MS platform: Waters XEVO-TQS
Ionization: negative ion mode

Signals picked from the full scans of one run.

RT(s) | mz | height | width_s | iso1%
55 | 62.219 | 4.1e7 | 12 | -
55 | 310.621 | 4.1e7 | 12 | -
55 | 61.579 | 3.9e7 | 9 | -
55 | 339.237 | 3.9e7 | 12 | -
55 | 311.390 | 3.7e7 | 12 | -
55 | 339.109 | 3.7e7 | 12 | -
55 | 311.454 | 3.6e7 | 12 | -
55 | 339.173 | 3.6e7 | 12 | -
55 | 310.557 | 3.5e7 | 12 | -
55 | 338.981 | 3.4e7 | 12 | -
55 | 338.917 | 3.4e7 | 12 | -
55 | 339.365 | 3.3e7 | 12 | -
55 | 61.515 | 3.2e7 | 9 | -
55 | 338.853 | 3.2e7 | 12 | -
55 | 338.789 | 3.1e7 | 12 | -
55 | 324.577 | 3.0e7 | 9 | -
55 | 338.725 | 2.9e7 | 12 | -
55 | 115.232 | 2.6e7 | 35 | -
55 | 116.769 | 2.6e7 | 43 | -
55 | 179.190 | 2.4e7 | 12 | -
55 | 178.998 | 2.4e7 | 56 | -
55 | 146.795 | 2.3e7 | 9 | -
55 | 325.537 | 2.2e7 | 12 | -
55 | 146.859 | 2.2e7 | 12 | -
55 | 178.934 | 2.1e7 | 62 | -
55 | 61.451 | 2.0e7 | 9 | -
55 | 339.557 | 2.0e7 | 9 | -
55 | 179.062 | 1.9e7 | 67 | -
55 | 146.987 | 1.9e7 | 9 | -
55 | 311.518 | 1.9e7 | 9 | -
55 | 312.158 | 1.9e7 | 25 | -
55 | 312.286 | 1.9e7 | 17 | -
55 | 312.798 | 1.8e7 | 30 | -
55 | 116.576 | 1.8e7 | 51 | -
55 | 312.222 | 1.8e7 | 17 | -
55 | 340.133 | 1.8e7 | 12 | -
55 | 114.400 | 1.8e7 | 59 | -
55 | 178.678 | 1.8e7 | 62 | -
55 | 147.051 | 1.8e7 | 9 | -
55 | 146.603 | 1.7e7 | 9 | -
55 | 340.261 | 1.7e7 | 14 | -
55 | 146.731 | 1.7e7 | 9 | -
55 | 312.094 | 1.7e7 | 14 | -
55 | 310.493 | 1.7e7 | 17 | -
55 | 312.926 | 1.7e7 | 30 | -
55 | 146.667 | 1.7e7 | 9 | -
55 | 312.862 | 1.6e7 | 30 | -
55 | 312.350 | 1.6e7 | 27 | -
55 | 311.582 | 1.6e7 | 12 | -
55 | 339.941 | 1.6e7 | 12 | -
55 | 324.513 | 1.6e7 | 9 | -
55 | 339.813 | 1.6e7 | 14 | -
55 | 312.606 | 1.5e7 | 30 | -
55 | 116.512 | 1.5e7 | 54 | -
55 | 325.601 | 1.5e7 | 9 | -
55 | 147.179 | 1.5e7 | 9 | -
55 | 326.113 | 1.5e7 | 9 | -
55 | 117.217 | 1.5e7 | 54 | -
55 | 311.646 | 1.5e7 | 12 | -
55 | 326.177 | 1.5e7 | 12 | -
55 | 326.049 | 1.5e7 | 12 | -
55 | 312.670 | 1.5e7 | 30 | -
55 | 325.729 | 1.5e7 | 9 | -
55 | 312.478 | 1.4e7 | 30 | -
55 | 326.241 | 1.4e7 | 9 | -
55 | 146.539 | 1.4e7 | 12 | -
55 | 325.985 | 1.4e7 | 9 | -
55 | 312.990 | 1.4e7 | 30 | -
55 | 116.448 | 1.4e7 | 51 | -
55 | 325.665 | 1.4e7 | 14 | -
55 | 312.414 | 1.4e7 | 30 | -
55 | 326.369 | 1.3e7 | 17 | -
55 | 178.550 | 1.3e7 | 59 | -
55 | 151.021 | 1.3e7 | 22 | -
55 | 325.793 | 1.3e7 | 9 | -
55 | 312.030 | 1.3e7 | 12 | -
55 | 325.921 | 1.3e7 | 14 | -
55 | 205.503 | 1.3e7 | 51 | -
55 | 325.857 | 1.3e7 | 12 | -
55 | 326.305 | 1.2e7 | 9 | -
55 | 150.701 | 1.2e7 | 14 | -
55 | 311.966 | 1.2e7 | 14 | -
55 | 178.614 | 1.2e7 | 62 | -
55 | 340.453 | 1.2e7 | 12 | -
55 | 206.143 | 1.1e7 | 54 | -
55 | 339.749 | 1.1e7 | 14 | -
55 | 116.384 | 1.1e7 | 41 | -
55 | 151.085 | 1.1e7 | 59 | -
55 | 115.296 | 1.1e7 | 56 | -
55 | 147.244 | 1.0e7 | 14 | -
55 | 151.149 | 9.6e6 | 51 | -
55 | 311.774 | 8.8e6 | 14 | -
59 | 61.963 | 6.1e7 | 12 | -
59 | 297.242 | 3.9e7 | 9 | -
59 | 296.794 | 3.8e7 | 9 | -
59 | 297.178 | 3.8e7 | 9 | -
59 | 296.922 | 3.8e7 | 14 | -
59 | 297.114 | 3.6e7 | 12 | -
59 | 296.858 | 3.6e7 | 12 | -
59 | 297.050 | 3.5e7 | 14 | -
59 | 296.986 | 3.5e7 | 14 | -
59 | 296.730 | 3.3e7 | 12 | -
59 | 296.666 | 3.0e7 | 9 | -
59 | 297.306 | 2.8e7 | 12 | -
59 | 296.602 | 2.8e7 | 14 | -
59 | 297.370 | 2.8e7 | 12 | -
59 | 297.434 | 2.0e7 | 20 | -
59 | 296.538 | 1.6e7 | 20 | -
59 | 117.281 | 8.7e6 | 33 | -
64 | 203.838 | 2.0e7 | 54 | -
64 | 203.710 | 1.7e7 | 54 | -
64 | 203.454 | 1.5e7 | 38 | -
64 | 204.159 | 1.3e7 | 33 | -
64 | 449.789 | 1.1e7 | 47 | -
64 | 478.403 | 8.4e6 | 55 | -
67 | 204.030 | 1.7e7 | 54 | -
67 | 203.582 | 1.5e7 | 51 | -
67 | 203.518 | 1.3e7 | 54 | -
67 | 450.430 | 1.2e7 | 47 | -
67 | 449.981 | 1.1e7 | 50 | -
67 | 450.622 | 1.0e7 | 47 | -
67 | 478.467 | 9.3e6 | 34 | -
67 | 478.275 | 9.3e6 | 47 | -
67 | 449.725 | 9.2e6 | 45 | -
67 | 478.083 | 9.1e6 | 45 | -
67 | 140.457 | 8.9e6 | 67 | -
67 | 478.339 | 8.6e6 | 42 | -
67 | 478.147 | 8.5e6 | 53 | -
67 | 477.891 | 8.3e6 | 47 | -
67 | 478.019 | 8.1e6 | 53 | -
70 | 140.649 | 1.5e7 | 62 | -
70 | 206.079 | 1.3e7 | 54 | -
72 | 450.302 | 1.4e7 | 47 | -
75 | 477.827 | 8.1e6 | 32 | -
78 | 449.853 | 1.3e7 | 50 | -
80 | 450.366 | 1.2e7 | 53 | -
83 | 242.122 | 2.1e7 | 16 | -
83 | 241.994 | 2.1e7 | 16 | -
83 | 242.186 | 1.9e7 | 16 | -
83 | 242.250 | 1.9e7 | 16 | -
83 | 242.314 | 1.8e7 | 16 | -
83 | 241.802 | 1.7e7 | 18 | -
83 | 241.738 | 1.5e7 | 16 | -
85 | 450.237 | 1.4e7 | 47 | -
85 | 450.173 | 1.4e7 | 47 | -
85 | 449.917 | 1.4e7 | 47 | -
85 | 450.045 | 1.3e7 | 45 | -
85 | 450.109 | 1.2e7 | 47 | -
85 | 450.494 | 1.0e7 | 45 | -
85 | 450.558 | 9.6e6 | 53 | -
85 | 478.211 | 9.2e6 | 42 | -
88 | 58.442 | 9.9e6 | 45 | -
101 | 452.094 | 1.8e7 | 11 | -
101 | 451.710 | 1.5e7 | 8 | -
101 | 451.902 | 1.5e7 | 8 | -
101 | 452.158 | 1.4e7 | 13 | -
101 | 451.838 | 1.4e7 | 11 | -
101 | 452.286 | 1.3e7 | 8 | -
101 | 452.030 | 1.3e7 | 8 | -
101 | 452.350 | 1.2e7 | 8 | -
101 | 452.222 | 1.2e7 | 11 | -
101 | 451.966 | 1.2e7 | 8 | -
101 | 124.195 | 1.1e7 | 83 | -
101 | 451.774 | 1.1e7 | 8 | -
101 | 452.414 | 9.4e6 | 13 | -
101 | 451.646 | 8.8e6 | 8 | -
104 | 195.836 | 2.1e7 | 13 | -
104 | 197.756 | 1.9e7 | 16 | -
104 | 197.949 | 1.8e7 | 18 | -
104 | 195.900 | 1.7e7 | 13 | -
104 | 195.708 | 1.7e7 | 16 | -
104 | 197.692 | 1.7e7 | 16 | -
104 | 210.048 | 1.5e7 | 13 | -
104 | 198.013 | 1.5e7 | 18 | -
104 | 195.644 | 1.5e7 | 16 | -
104 | 195.452 | 1.4e7 | 18 | -
104 | 197.436 | 1.4e7 | 18 | -
104 | 196.028 | 1.4e7 | 16 | -
104 | 210.112 | 1.4e7 | 13 | -
104 | 195.580 | 1.4e7 | 16 | -
104 | 210.176 | 1.3e7 | 11 | -
104 | 195.964 | 1.3e7 | 18 | -
104 | 197.372 | 1.2e7 | 16 | -
104 | 209.536 | 1.2e7 | 11 | -
104 | 195.516 | 1.2e7 | 18 | -
104 | 195.324 | 8.7e6 | 13 | -
104 | 199.613 | 8.7e6 | 11 | -
104 | 199.933 | 8.4e6 | 11 | -
104 | 196.092 | 8.1e6 | 18 | -
107 | 197.821 | 2.0e7 | 16 | -
107 | 197.628 | 1.9e7 | 18 | -
107 | 209.984 | 1.8e7 | 11 | -
107 | 209.920 | 1.8e7 | 11 | -
107 | 209.792 | 1.8e7 | 11 | -
107 | 195.772 | 1.7e7 | 16 | -
107 | 209.856 | 1.6e7 | 11 | -
107 | 209.600 | 1.6e7 | 11 | -
107 | 209.728 | 1.6e7 | 11 | -
107 | 197.564 | 1.5e7 | 18 | -
107 | 209.664 | 1.5e7 | 11 | -
107 | 209.472 | 1.2e7 | 11 | -
107 | 210.240 | 1.2e7 | 11 | -
107 | 182.712 | 9.7e6 | 11 | -
107 | 209.408 | 9.2e6 | 11 | -
107 | 199.869 | 8.8e6 | 16 | -
107 | 199.549 | 8.1e6 | 21 | -
109 | 134.695 | 1.1e7 | 29 | -
109 | 223.749 | 1.0e7 | 32 | -
109 | 182.840 | 9.7e6 | 13 | -
109 | 182.904 | 9.3e6 | 11 | -
109 | 132.966 | 9.1e6 | 11 | -
109 | 182.968 | 8.4e6 | 13 | -
109 | 160.816 | 8.3e6 | 40 | -
112 | 134.823 | 1.4e7 | 45 | -
112 | 134.759 | 1.2e7 | 21 | -
112 | 134.631 | 1.1e7 | 34 | -
112 | 134.567 | 1.1e7 | 24 | -
112 | 223.685 | 1.1e7 | 34 | -
112 | 198.077 | 1.0e7 | 18 | -
112 | 223.621 | 9.5e6 | 32 | -
112 | 135.079 | 9.4e6 | 45 | -
112 | 134.375 | 8.4e6 | 16 | -
112 | 223.813 | 8.4e6 | 32 | -
114 | 134.887 | 1.6e7 | 45 | -
114 | 135.015 | 1.2e7 | 42 | -
114 | 134.951 | 1.1e7 | 45 | -
114 | 223.877 | 9.6e6 | 32 | -
114 | 135.143 | 8.3e6 | 45 | -
117 | 223.493 | 1.1e7 | 26 | -
120 | 223.941 | 8.2e6 | 37 | -
128 | 160.688 | 8.7e6 | 29 | -
130 | 132.838 | 8.8e6 | 42 | -
130 | 133.094 | 8.6e6 | 21 | -
136 | 132.710 | 8.6e6 | 29 | -
143 | 134.503 | 1.0e7 | 45 | -
146 | 126.052 | 1.1e7 | 58 | -
146 | 125.668 | 1.0e7 | 61 | -
149 | 197.885 | 2.0e7 | 11 | -
149 | 197.821 | 2.0e7 | 11 | -
149 | 195.644 | 2.0e7 | 11 | -
149 | 197.756 | 1.9e7 | 11 | -
149 | 197.949 | 1.9e7 | 11 | -
149 | 197.500 | 1.8e7 | 11 | -
149 | 197.628 | 1.7e7 | 11 | -
149 | 195.772 | 1.6e7 | 11 | -
149 | 124.003 | 1.5e7 | 58 | -
149 | 197.564 | 1.5e7 | 11 | -
149 | 195.836 | 1.5e7 | 11 | -
149 | 123.683 | 1.5e7 | 61 | -
149 | 197.692 | 1.4e7 | 11 | -
149 | 123.875 | 1.4e7 | 61 | -
149 | 195.708 | 1.4e7 | 11 | -
149 | 123.811 | 1.4e7 | 61 | -
149 | 197.372 | 1.4e7 | 11 | -
149 | 125.796 | 1.4e7 | 58 | -
149 | 197.436 | 1.4e7 | 11 | -
149 | 195.964 | 1.3e7 | 11 | -
149 | 195.516 | 1.3e7 | 11 | -
149 | 124.067 | 1.3e7 | 58 | -
149 | 125.860 | 1.2e7 | 58 | -
149 | 195.580 | 1.2e7 | 11 | -
149 | 198.013 | 1.2e7 | 11 | -
149 | 195.900 | 1.1e7 | 11 | -
149 | 123.491 | 1.1e7 | 58 | -
149 | 179.062 | 1.1e7 | 105 | -
149 | 125.924 | 1.1e7 | 58 | -
149 | 198.077 | 1.1e7 | 11 | -
149 | 195.452 | 1.1e7 | 11 | -
149 | 197.308 | 1.1e7 | 11 | -
149 | 196.028 | 1.0e7 | 8 | -
149 | 178.870 | 1.0e7 | 100 | -
149 | 195.388 | 9.8e6 | 11 | -
149 | 125.540 | 9.5e6 | 58 | -
149 | 125.476 | 8.6e6 | 58 | -
149 | 195.324 | 8.5e6 | 11 | -
149 | 199.805 | 8.2e6 | 16 | -
154 | 125.604 | 1.0e7 | 58 | -
154 | 125.732 | 9.9e6 | 61 | -
157 | 123.939 | 1.4e7 | 61 | -
157 | 140.713 | 1.4e7 | 55 | -
157 | 124.131 | 1.3e7 | 42 | -
157 | 123.747 | 1.2e7 | 61 | -
157 | 178.998 | 1.1e7 | 103 | -
157 | 178.742 | 9.8e6 | 119 | -
157 | 178.678 | 8.5e6 | 100 | -
159 | 178.806 | 9.9e6 | 126 | -
159 | 123.427 | 9.5e6 | 55 | -
162 | 178.934 | 1.0e7 | 97 | -
165 | 179.126 | 9.2e6 | 95 | -
167 | 141.033 | 1.6e7 | 55 | -
167 | 140.905 | 1.6e7 | 53 | -
167 | 141.161 | 1.4e7 | 55 | -
167 | 141.097 | 1.4e7 | 55 | -
167 | 114.400 | 1.2e7 | 129 | -
167 | 179.190 | 9.5e6 | 100 | -
170 | 140.969 | 1.9e7 | 55 | -
170 | 140.777 | 1.5e7 | 55 | -
172 | 212.865 | 1.2e7 | 45 | -
172 | 123.555 | 1.2e7 | 61 | -
175 | 179.254 | 9.4e6 | 111 | -
178 | 216.963 | 2.1e7 | 47 | -
180 | 216.835 | 2.2e7 | 47 | -
180 | 216.771 | 2.2e7 | 42 | -
180 | 216.642 | 1.8e7 | 50 | -
180 | 140.841 | 1.7e7 | 55 | -
180 | 217.219 | 1.7e7 | 47 | -
180 | 125.988 | 1.4e7 | 61 | -
180 | 126.116 | 9.0e6 | 58 | -
183 | 114.912 | 3.0e7 | 132 | -
183 | 217.091 | 2.3e7 | 45 | -
183 | 214.786 | 1.9e7 | 45 | -
183 | 217.155 | 1.7e7 | 47 | -
183 | 216.450 | 1.4e7 | 40 | -
183 | 212.545 | 1.2e7 | 37 | -
183 | 212.993 | 1.2e7 | 47 | -
183 | 212.737 | 1.1e7 | 45 | -
183 | 215.106 | 1.0e7 | 47 | -
183 | 214.338 | 9.4e6 | 42 | -
183 | 213.121 | 9.2e6 | 37 | -
183 | 212.481 | 8.7e6 | 50 | -
186 | 141.225 | 1.3e7 | 55 | -
186 | 214.978 | 1.3e7 | 45 | -
186 | 212.801 | 1.3e7 | 50 | -
186 | 214.914 | 1.3e7 | 47 | -
186 | 215.042 | 1.0e7 | 53 | -
186 | 212.609 | 9.9e6 | 50 | -
188 | 216.707 | 2.5e7 | 45 | -
188 | 217.027 | 2.2e7 | 45 | -
188 | 216.514 | 1.9e7 | 45 | -
188 | 216.578 | 1.7e7 | 47 | -
188 | 205.887 | 1.7e7 | 34 | -
188 | 214.850 | 1.5e7 | 47 | -
188 | 205.695 | 1.3e7 | 50 | -
188 | 217.283 | 1.2e7 | 42 | -
188 | 214.530 | 1.2e7 | 47 | -
188 | 205.823 | 1.2e7 | 45 | -
188 | 203.390 | 1.1e7 | 40 | -
188 | 206.143 | 8.2e6 | 45 | -
191 | 216.899 | 2.2e7 | 47 | -
191 | 203.902 | 1.6e7 | 42 | -
191 | 203.966 | 1.6e7 | 42 | -
191 | 205.951 | 1.5e7 | 34 | -
191 | 214.594 | 1.5e7 | 45 | -
191 | 123.619 | 1.4e7 | 58 | -
191 | 214.658 | 1.4e7 | 47 | -
191 | 214.722 | 1.3e7 | 47 | -
191 | 214.466 | 1.3e7 | 47 | -
191 | 203.518 | 1.2e7 | 42 | -
191 | 140.585 | 1.2e7 | 55 | -
191 | 213.057 | 1.1e7 | 42 | -
191 | 212.929 | 1.1e7 | 45 | -
191 | 212.673 | 1.1e7 | 45 | -
191 | 214.402 | 1.1e7 | 47 | -
191 | 212.417 | 9.5e6 | 50 | -
194 | 205.759 | 1.3e7 | 50 | -
194 | 204.030 | 1.2e7 | 47 | -
194 | 140.521 | 9.1e6 | 55 | -
201 | 325.217 | 1.1e7 | 32 | -
204 | 255.118 | 2.3e7 | 90 | -
204 | 254.926 | 2.3e7 | 42 | -
204 | 283.030 | 2.2e7 | 90 | -
204 | 283.158 | 2.1e7 | 87 | -
204 | 255.246 | 2.0e7 | 90 | -
204 | 254.862 | 2.0e7 | 92 | -
204 | 283.286 | 2.0e7 | 92 | -
204 | 255.310 | 1.9e7 | 34 | -
204 | 283.350 | 1.8e7 | 92 | -
204 | 282.710 | 1.5e7 | 95 | -
204 | 254.734 | 1.5e7 | 40 | -
204 | 283.542 | 1.2e7 | 37 | -
204 | 255.502 | 1.2e7 | 100 | -
204 | 282.646 | 1.1e7 | 92 | -
207 | 283.094 | 2.1e7 | 95 | -
207 | 282.966 | 2.1e7 | 90 | -
207 | 283.222 | 2.0e7 | 97 | -
207 | 282.902 | 2.0e7 | 90 | -
207 | 255.182 | 2.0e7 | 42 | -
207 | 255.054 | 1.9e7 | 95 | -
207 | 282.838 | 1.7e7 | 92 | -
207 | 282.774 | 1.7e7 | 100 | -
207 | 283.478 | 1.4e7 | 40 | -
207 | 255.438 | 1.4e7 | 50 | -
207 | 254.670 | 1.2e7 | 92 | -
207 | 310.877 | 1.1e7 | 32 | -
207 | 450.237 | 8.9e6 | 26 | -
207 | 324.641 | 8.8e6 | 26 | -
209 | 283.414 | 1.8e7 | 103 | -
212 | 164.914 | 1.8e7 | 24 | -
212 | 164.978 | 1.6e7 | 24 | -
212 | 164.658 | 1.5e7 | 16 | -
212 | 165.106 | 1.5e7 | 16 | -
212 | 165.170 | 1.3e7 | 18 | -
212 | 165.042 | 1.3e7 | 24 | -
212 | 165.234 | 1.0e7 | 24 | -
212 | 164.529 | 1.0e7 | 24 | -
212 | 164.593 | 9.5e6 | 24 | -
212 | 165.298 | 8.7e6 | 21 | -
212 | 164.465 | 8.5e6 | 24 | -
215 | 164.850 | 1.5e7 | 24 | -
215 | 164.786 | 1.2e7 | 24 | -
